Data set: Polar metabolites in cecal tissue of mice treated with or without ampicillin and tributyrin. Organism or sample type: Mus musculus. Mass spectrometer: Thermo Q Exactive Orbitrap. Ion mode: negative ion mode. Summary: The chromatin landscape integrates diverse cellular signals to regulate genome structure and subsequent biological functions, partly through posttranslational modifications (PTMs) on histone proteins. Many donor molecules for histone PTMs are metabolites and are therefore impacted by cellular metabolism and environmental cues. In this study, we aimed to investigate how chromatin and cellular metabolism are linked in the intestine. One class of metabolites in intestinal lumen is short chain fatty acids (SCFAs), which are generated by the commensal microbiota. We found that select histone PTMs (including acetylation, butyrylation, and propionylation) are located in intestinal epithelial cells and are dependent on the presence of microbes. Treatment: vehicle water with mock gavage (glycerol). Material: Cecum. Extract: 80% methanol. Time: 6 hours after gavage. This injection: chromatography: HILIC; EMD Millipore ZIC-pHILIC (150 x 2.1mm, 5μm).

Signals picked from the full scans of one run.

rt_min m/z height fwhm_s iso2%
18.87 184.947 4.8e4 16 -
18.87 175.025 3.4e4 18 -
18.88 440.824 3.7e4 10 -
18.90 318.885 1.1e5 12 -
18.90 288.875 4.9e4 14 -
18.90 320.901 4.5e4 12 -
18.90 213.002 3.4e4 19 -
18.94 206.929 2.8e5 14 -
18.94 236.939 1.6e5 16 -
18.94 264.934 1.5e5 16 -
18.94 166.936 1.1e5 16 -
18.94 204.913 8.7e4 17 -
18.94 124.007 5.7e4 56 -
18.94 60.977 3.7e4 17 -
18.94 454.861 4.2e4 12 -
18.94 522.848 4.1e4 12 -
18.97 272.901 9.5e4 15 -
18.97 304.927 8.7e4 14 -
18.97 68.996 6.5e4 12 -
18.97 340.888 5.8e4 14 -
18.97 332.922 5.3e4 19 -
18.97 590.835 3.8e4 12 -
19.00 302.911 1.9e5 15 -
19.00 128.981 1.8e5 31 -
19.00 274.916 1.5e5 14 -
19.00 342.904 6.0e4 12 -
19.00 280.989 4.6e4 23 -
19.00 312.893 4.6e4 10 -
19.00 124.983 4.5e4 10 -
19.00 370.899 4.5e4 12 -
19.00 400.909 4.0e4 10 -
19.00 244.906 3.6e4 15 -
19.01 438.887 5.2e4 15 9
19.01 478.879 4.7e4 15 -
19.01 448.869 4.5e4 15 -
19.01 476.863 4.3e4 15 -
19.01 468.897 4.2e4 15 -
19.01 440.902 3.8e4 15 -
19.03 106.041 2.0e5 14 -
19.03 107.036 5.7e4 8 -
19.03 86.995 5.6e4 25 -
19.03 61.008 3.5e4 16 -
19.03 226.966 3.5e4 17 -
19.04 506.874 6.7e4 15 8
19.04 574.862 6.5e4 15 8
19.04 446.853 4.0e4 15 -
19.04 642.850 3.7e4 14 -
19.04 544.851 3.7e4 14 -
19.04 546.867 3.7e4 14 -
19.07 113.025 1.7e5 14 -
19.07 102.957 9.9e4 29 -
19.07 144.975 7.0e4 31 -
19.07 254.926 5.6e4 27 -
19.07 99.009 5.0e4 489 -
19.07 184.968 5.0e4 27 -
19.07 104.954 3.7e4 31 -
19.07 372.914 3.4e4 10 -
19.10 72.999 2.3e5 27 -
19.10 68.996 6.1e4 17 -
19.10 274.076 4.5e4 8 -
19.13 256.927 2.6e5 19 -
19.13 150.963 2.3e5 23 -
19.13 188.939 2.1e5 19 -
19.13 326.930 2.0e5 15 -
19.13 162.960 1.4e5 25 -
19.13 228.932 1.2e5 19 -
19.13 356.941 1.1e5 19 -
19.13 296.919 1.1e5 19 -
19.13 166.957 8.1e4 25 -
19.13 140.978 6.8e4 17 -
19.13 394.917 6.5e4 17 -
19.13 392.902 5.2e4 19 -
19.13 181.977 5.0e4 25 -
19.13 422.912 4.7e4 19 -
19.13 206.950 4.4e4 23 -
19.13 362.891 4.1e4 13 -
19.13 424.928 3.7e4 13 -
19.13 88.004 3.7e4 214 -
19.14 490.900 1.8e5 29 -
19.14 452.923 1.5e5 19 -
19.14 462.905 1.3e5 27 -
19.14 520.911 9.1e4 31 -
19.14 492.916 4.8e4 31 -
19.16 80.012 2.7e5 31 -
19.16 122.968 2.4e5 23 -
19.16 354.925 1.8e5 19 -
19.16 168.973 1.6e5 25 -
19.16 384.935 1.1e5 19 -
19.16 364.907 5.1e4 19 -
19.17 558.888 1.6e5 31 -
19.17 460.890 1.1e5 29 -
19.17 528.877 9.2e4 33 -
19.17 530.893 9.1e4 31 -
19.17 498.867 6.8e4 33 -
19.17 500.882 6.6e4 33 -
19.17 470.871 4.3e4 31 -
19.17 462.067 4.0e4 15 -
19.19 230.530 5.5e4 17 -
19.19 220.954 3.7e4 19 -
19.20 568.870 5.0e4 31 -
19.20 536.843 3.8e4 31 -
19.20 468.856 3.5e4 31 -
19.23 324.914 1.8e5 19 -
19.23 213.086 1.1e5 23 -
19.23 153.982 5.6e4 23 -
19.23 538.859 3.8e4 29 -
19.26 103.040 1.1e5 103 -
19.26 112.947 7.2e4 10 -
19.26 153.113 6.1e4 21 -
19.26 634.842 4.8e4 29 -
19.30 596.865 7.3e4 29 -
19.30 598.881 5.5e4 31 -
19.33 626.875 1.0e5 31 5
19.33 694.863 7.3e4 29 -
19.33 566.854 6.0e4 29 -
19.33 702.829 3.9e4 27 -
19.33 800.828 3.9e4 25 -
19.33 604.831 3.5e4 31 -
19.35 98.025 9.6e4 130 -
19.35 125.900 3.4e4 10 -
19.36 762.851 4.4e4 29 -
19.36 732.840 3.9e4 27 -
19.36 672.818 3.6e4 27 -
19.36 868.815 3.4e4 23 -
19.36 666.868 3.3e4 31 -
19.39 664.853 5.0e4 27 -
19.39 824.726 3.7e4 25 -
19.42 61.008 3.4e4 33 -
19.45 106.041 2.7e5 22 -
19.45 107.036 1.0e5 8 -
19.45 132.057 3.8e4 8 -
19.55 131.083 6.2e4 22 -
19.55 174.108 4.3e4 22 -
19.62 183.113 1.5e5 24 -
19.62 170.021 1.2e5 226 -
19.62 60.977 3.7e4 12 -
19.62 322.914 3.6e4 75 -
19.65 163.025 3.7e4 71 -
19.65 170.997 3.5e4 63 -
19.68 241.092 9.6e4 26 -
19.68 133.014 7.4e4 24 -
19.68 173.009 5.4e4 26 -
19.68 85.030 5.1e4 30 -
19.69 579.028 1.3e5 18 -
19.71 147.030 7.6e4 79 -
19.78 386.033 4.2e4 18 -
19.78 61.009 3.5e4 14 -
19.81 97.012 5.1e4 28 -
19.85 72.999 6.9e4 16 -
19.88 172.958 5.8e4 282 -
19.88 61.008 4.0e4 6 -
19.91 232.944 4.5e4 183 -
19.94 60.009 8.1e4 258 -
19.98 103.999 1.4e5 57 -
19.98 88.041 9.4e4 89 -
19.98 133.014 7.2e4 73 -
19.98 240.871 6.6e4 20 -
19.98 234.872 4.2e4 24 -
19.98 237.871 4.0e4 26 -
20.01 112.052 1.6e5 141 -
20.01 238.870 4.8e4 26 -
20.04 254.926 8.2e4 145 -
20.24 270.900 5.5e4 147 -
20.24 206.929 3.7e4 175 -
20.27 107.036 8.3e4 8 -
20.27 132.057 3.5e4 6 -
20.31 164.960 1.3e5 20 -
20.31 61.009 3.8e4 24 -
20.34 121.030 8.7e4 22 -
20.34 234.924 5.2e4 195 -
20.47 103.999 1.2e5 40 -
20.51 84.009 3.7e5 473 -
20.51 114.934 1.1e5 101 -
20.51 72.999 7.3e4 16 -
20.51 130.984 7.1e4 55 -
20.51 192.911 3.4e4 83 -
20.54 103.040 1.1e5 36 -
20.54 134.895 7.9e4 77 -
20.57 117.929 2.1e5 111 -
20.57 195.906 8.5e4 95 -
20.57 115.040 7.9e4 36 -
20.61 130.984 7.7e4 8 -
20.61 118.927 5.9e4 89 -
20.61 61.008 3.7e4 10 -
20.74 104.036 3.8e4 16 -
20.80 103.040 9.7e4 18 -
20.84 164.957 2.1e5 314 -
20.97 103.040 1.1e5 78 -
20.97 107.036 4.8e4 8 -
21.00 72.999 7.2e4 30 -
21.07 143.916 1.1e5 38 -
21.10 103.999 9.7e4 10 -
21.17 165.019 1.4e5 459 -
21.20 133.014 5.7e4 52 -
21.23 103.999 1.1e5 20 -
21.27 115.040 8.5e4 125 -
21.30 109.041 1.8e5 83 -
21.33 60.977 3.7e4 16 -
21.37 72.999 7.1e4 14 -
21.37 129.039 3.7e4 485 -
21.43 98.025 9.6e4 44 -
21.47 72.999 5.3e4 10 -
21.50 68.014 3.4e4 42 -
21.53 121.030 9.0e4 123 -
21.57 72.999 6.7e4 12 -
21.67 103.999 1.0e5 14 -
21.70 112.937 3.0e5 20 -
21.76 72.999 6.6e4 14 -
21.83 106.041 1.8e5 8 -
21.83 103.999 9.8e4 74 -
21.83 107.036 6.1e4 8 -
21.90 130.984 8.1e4 76 -
21.93 60.977 3.4e4 36 -
22.00 143.916 1.2e5 40 -
22.06 228.071 3.5e4 485 -
22.20 130.984 8.5e4 24 -
22.20 107.036 5.2e4 10 -
22.26 72.999 6.4e4 18 -
22.26 61.008 3.4e4 12 -
22.36 72.999 5.8e4 8 -
22.40 103.040 1.1e5 161 -
22.43 143.916 1.1e5 38 -
22.49 61.008 3.3e4 20 -
22.56 238.892 5.0e4 22 -
22.59 114.989 3.8e4 384 -
22.63 106.041 1.7e5 28 -
22.63 107.036 6.3e4 14 -
22.69 112.052 1.3e5 185 -
22.73 61.008 3.6e4 10 -
22.76 62.997 1.2e5 20 -
22.89 61.008 3.3e4 12 -
22.99 72.999 6.6e4 28 -
23.06 61.008 3.4e4 10 -
23.16 146.961 8.3e4 207 -
23.22 117.929 8.9e4 68 -
23.36 146.961 7.1e4 14 -
23.39 103.999 8.5e4 64 -
23.52 256.086 8.3e4 515 -
23.52 72.999 6.3e4 24 -
23.56 123.902 5.0e4 117 -
23.79 159.979 7.5e4 259 -
23.86 118.051 6.8e4 88 -
23.92 60.977 3.6e4 42 -
24.02 106.041 2.1e5 16 -
24.02 62.997 1.2e5 209 -
24.02 160.976 8.9e4 412 -
24.02 107.036 6.2e4 8 -
24.02 118.966 4.8e4 424 -
24.02 68.014 3.7e4 22 -
24.05 103.999 6.4e4 10 -
24.09 72.999 6.4e4 30 -
24.12 121.030 9.0e4 18 -
24.19 115.040 7.7e4 32 -
24.29 242.944 3.5e4 408 -
24.35 61.008 3.5e4 10 -
24.39 106.041 1.2e5 18 -
24.49 130.051 7.5e4 88 -
24.52 121.030 8.0e4 30 -
24.62 226.966 1.2e5 408 -
24.68 122.988 9.9e4 163 -
24.78 72.999 6.3e4 12 -
24.82 117.929 7.7e4 181 -
24.95 106.041 1.7e5 20 -
24.98 73.000 5.0e4 14 -
25.05 104.036 4.1e4 275 -
25.08 121.030 8.5e4 118 -
25.08 72.999 6.0e4 20 -
25.08 146.046 5.6e4 369 -
25.22 103.040 1.1e5 24 -
25.22 115.040 7.6e4 42 -
25.25 122.025 1.2e5 592 -
25.25 98.025 1.0e5 355 -
25.35 174.956 2.3e5 394 -
25.35 107.036 5.6e4 20 -
25.38 130.984 1.1e5 277 -
25.38 146.961 8.5e4 185 -
25.48 112.023 1.1e5 345 -
25.48 118.051 7.2e4 169 -
25.48 88.004 3.4e4 392 -
25.51 112.052 1.2e5 20 -
25.65 103.040 1.1e5 130 -
25.65 240.893 4.0e4 34 -
25.68 146.046 5.8e4 66 -
25.71 73.000 5.1e4 6 -
25.75 150.983 3.1e5 283 -
25.75 200.965 4.5e4 227 -
25.78 72.999 6.1e4 22 -
25.85 94.993 6.2e4 329 -
26.01 107.036 6.5e4 18 -
26.05 72.999 6.1e4 12 -
26.15 72.999 5.5e4 6 -
26.18 122.988 1.2e5 147 -
26.21 143.916 9.5e4 241 -
26.25 228.960 5.7e4 221 -
26.41 206.973 1.2e5 249 -
26.41 116.035 7.5e4 28 -
26.51 90.028 1.1e5 56 -
26.51 104.036 4.2e4 102 -
26.54 130.051 7.4e4 136 -
26.68 115.040 7.8e4 20 -
26.78 98.967 3.6e4 165 -
26.81 127.015 6.1e4 46 -
26.81 146.046 5.6e4 145 -
26.88 109.041 2.3e5 347 -
26.88 117.056 4.4e4 506 -
26.88 60.977 3.5e4 12 -
26.91 338.198 6.3e4 20 -
26.94 100.004 6.5e4 315 -
26.98 72.999 5.4e4 8 -
27.01 149.994 4.4e4 12 -
27.01 61.008 3.9e4 12 -
27.11 89.941 4.3e4 100 -
27.14 94.981 1.4e5 26 -
27.18 90.010 8.6e4 24 -
27.18 111.000 4.7e4 18 -
27.18 145.052 4.2e4 10 -
27.31 61.008 6.2e4 8 -
27.31 66.010 5.2e4 8 -
27.34 136.052 4.4e4 38 -
27.34 91.030 3.3e4 56 -
27.38 61.009 5.7e4 6 -
27.41 125.900 4.1e4 8 -
27.44 190.955 4.6e4 90 -
27.48 121.030 9.2e4 54 -
27.51 206.929 5.0e4 88 -
27.51 248.973 3.3e4 36 -
27.54 112.052 2.8e5 46 -
27.54 123.902 1.1e5 94 -
27.61 172.958 7.5e4 123 -
27.61 149.995 4.4e4 20 -
27.71 61.008 7.8e4 12 -
27.71 149.994 4.6e4 6 -
27.74 125.900 3.3e4 10 -
27.78 114.936 9.1e4 42 -
27.78 60.977 8.3e4 22 -
27.81 137.083 4.1e4 40 -
27.84 112.052 3.0e5 14 -
27.84 61.008 9.1e4 10 -
27.88 107.036 3.0e5 18 -
27.88 132.057 1.4e5 14 -
27.88 145.052 9.4e4 18 -
27.88 91.030 7.2e4 8 -
27.88 133.052 5.9e4 6 -
27.88 66.010 5.8e4 8 -
27.88 121.052 5.5e4 8 -
27.88 120.057 5.1e4 16 -
27.88 107.025 4.2e4 10 -
27.88 159.068 3.8e4 8 -
27.88 186.078 3.7e4 8 -
27.88 147.068 3.4e4 6 -
27.88 163.063 3.4e4 8 -
27.91 88.041 3.1e5 40 -
27.91 114.936 8.9e4 10 -
27.91 125.900 3.5e4 12 -
28.01 61.008 4.9e4 6 -
28.07 61.008 7.6e4 16 -
28.07 125.900 4.5e4 16 -
28.11 72.998 1.1e5 38 -
28.11 60.977 1.1e5 8 -
28.14 107.036 3.6e5 12 -
28.14 109.041 3.0e5 97 -
28.14 132.057 1.6e5 14 -
28.14 145.052 1.3e5 14 -
28.14 92.026 1.2e5 8 -
28.14 68.014 1.1e5 8 -
28.14 65.014 9.4e4 12 -
28.14 107.045 7.4e4 14 -
28.14 91.030 7.1e4 14 -
28.14 123.056 7.1e4 108 -
28.14 120.057 6.0e4 34 -
28.14 118.041 5.6e4 14 -
28.14 122.036 5.2e4 12 -
28.14 157.052 5.2e4 12 -
28.14 107.025 5.0e4 12 -
28.14 131.035 4.7e4 22 -
28.14 163.063 4.7e4 6 -
28.14 138.067 4.5e4 10 -
28.14 114.020 3.5e4 88 -
28.21 88.041 3.8e5 14 -
28.21 60.931 3.8e4 18 -
28.27 60.978 7.4e4 8 -
28.30 61.008 1.1e5 18 -
28.37 166.936 3.4e4 99 -
28.40 60.977 1.3e5 34 -
28.40 92.026 1.1e5 6 -
28.40 121.052 8.0e4 10 -
28.40 91.030 6.9e4 8 -
28.40 122.036 5.3e4 6 -
28.40 133.052 5.0e4 8 -
28.40 108.020 4.8e4 6 -
28.40 171.067 4.6e4 8 -
28.40 206.082 4.2e4 141 -
28.40 157.052 3.8e4 8 -
28.44 61.008 1.3e5 8 -
28.47 72.999 1.4e5 14 -
28.50 103.999 1.1e5 123 -
28.57 132.057 1.2e5 14 -
28.57 145.052 1.0e5 20 -
28.57 60.978 9.7e4 10 -
28.63 72.999 1.6e5 26 -
